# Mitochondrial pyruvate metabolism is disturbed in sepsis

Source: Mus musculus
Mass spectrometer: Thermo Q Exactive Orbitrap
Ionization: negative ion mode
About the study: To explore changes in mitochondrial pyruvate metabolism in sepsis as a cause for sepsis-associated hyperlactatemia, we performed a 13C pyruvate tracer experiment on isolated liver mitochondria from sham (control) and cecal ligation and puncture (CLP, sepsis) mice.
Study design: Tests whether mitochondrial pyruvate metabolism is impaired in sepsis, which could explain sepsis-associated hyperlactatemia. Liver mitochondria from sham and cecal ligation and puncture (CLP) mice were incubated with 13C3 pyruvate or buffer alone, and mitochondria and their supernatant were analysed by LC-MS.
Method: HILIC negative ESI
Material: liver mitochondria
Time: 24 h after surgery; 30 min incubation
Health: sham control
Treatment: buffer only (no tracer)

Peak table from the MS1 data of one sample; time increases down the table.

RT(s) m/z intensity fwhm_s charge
815 629.134 1.5e6 18 1
815 251.055 5.0e5 27 -
817 130.944 8.7e6 8 -
817 379.124 5.3e5 15 -
818 417.081 6.4e6 17 1
818 323.027 6.4e5 17 -
819 147.030 6.6e6 5 -
819 274.165 9.3e5 63 -
820 217.002 9.3e5 21 -
821 99.009 1.5e6 536 -
822 179.035 5.7e5 32 -
823 147.030 1.1e7 5 -
824 191.092 1.4e6 40 -
824 191.019 1.2e6 73 -
826 147.030 1.2e7 2 -
826 228.196 5.7e5 46 -
827 433.054 3.3e6 18 1
827 182.118 5.9e5 88 -
828 147.030 1.4e7 2 -
830 130.944 8.5e6 6 -
830 161.082 1.2e6 65 -
832 565.047 7.0e6 19 1
832 587.029 6.8e5 21 -
832 604.069 6.2e5 18 1
832 130.944 8.8e6 4 -
833 185.043 4.7e5 125 -
834 116.928 1.4e7 2 -
836 606.074 1.4e7 18 1
836 215.936 6.1e5 19 -
836 183.027 4.8e5 69 -
837 252.123 6.7e5 53 -
837 351.054 5.5e5 15 -
837 166.051 4.9e5 54 -
837 232.939 4.6e5 26 -
838 608.079 6.3e5 18 -
838 628.056 8.3e5 20 -
839 188.056 1.4e7 3 -
839 182.082 1.0e6 75 -
840 158.082 3.0e6 54 -
841 535.037 7.9e5 20 1
842 352.156 5.2e5 63 -
843 129.019 6.9e6 36 1
843 214.181 6.7e6 165 -
843 143.071 4.5e6 82 -
843 116.043 3.2e6 40 -
843 197.043 2.9e6 36 -
845 163.025 8.4e5 28 -
846 145.014 7.8e6 8 -
846 215.184 8.2e5 119 -
848 102.056 5.5e5 24 -
849 145.014 1.3e7 3 -
849 202.108 1.1e7 17 -
849 169.012 9.0e5 47 -
849 254.102 2.4e6 46 1
849 174.040 4.9e5 29 -
850 129.092 9.6e5 96 -
850 270.097 4.5e5 42 -
851 210.038 1.7e6 19 1
851 190.060 9.5e5 18 -
851 188.052 7.2e5 8 -
851 130.087 7.0e5 68 -
851 146.046 5.9e5 29 -
851 144.066 3.2e6 22 1
851 154.947 6.7e5 134 -
851 147.012 4.5e5 23 -
852 131.035 6.3e6 36 -
852 161.045 5.8e6 609 -
852 170.046 1.7e6 18 -
853 128.035 4.1e6 22 -
853 270.058 8.0e5 16 -
853 286.165 7.5e5 134 -
854 287.980 1.2e6 21 -
855 85.066 5.2e5 44 -
855 341.242 1.4e6 106 1
855 145.012 6.5e5 2 -
855 188.053 5.6e5 7 -
856 131.035 6.0e6 19 -
857 116.928 1.4e7 5 -
858 256.118 8.2e5 136 -
859 149.009 7.3e5 41 -
860 260.149 5.8e5 115 -
860 172.958 3.0e6 141 -
860 279.097 5.9e5 20 -
860 270.133 5.9e5 39 -
861 101.024 1.4e7 5 -
861 96.960 8.4e6 35 -
864 130.944 9.5e6 30 -
864 118.998 1.1e6 23 -
866 166.996 2.4e6 24 -
866 299.920 7.2e5 17 -
868 242.175 5.3e5 65 -
869 130.944 9.0e6 20 -
870 201.076 9.5e5 29 -
871 346.053 9.5e5 18 -
871 173.082 5.2e6 66 1
872 276.964 5.3e5 18 -
872 200.949 5.0e5 22 -
872 284.110 4.8e5 53 -
872 244.938 1.2e6 25 -
874 147.030 3.3e6 3 -
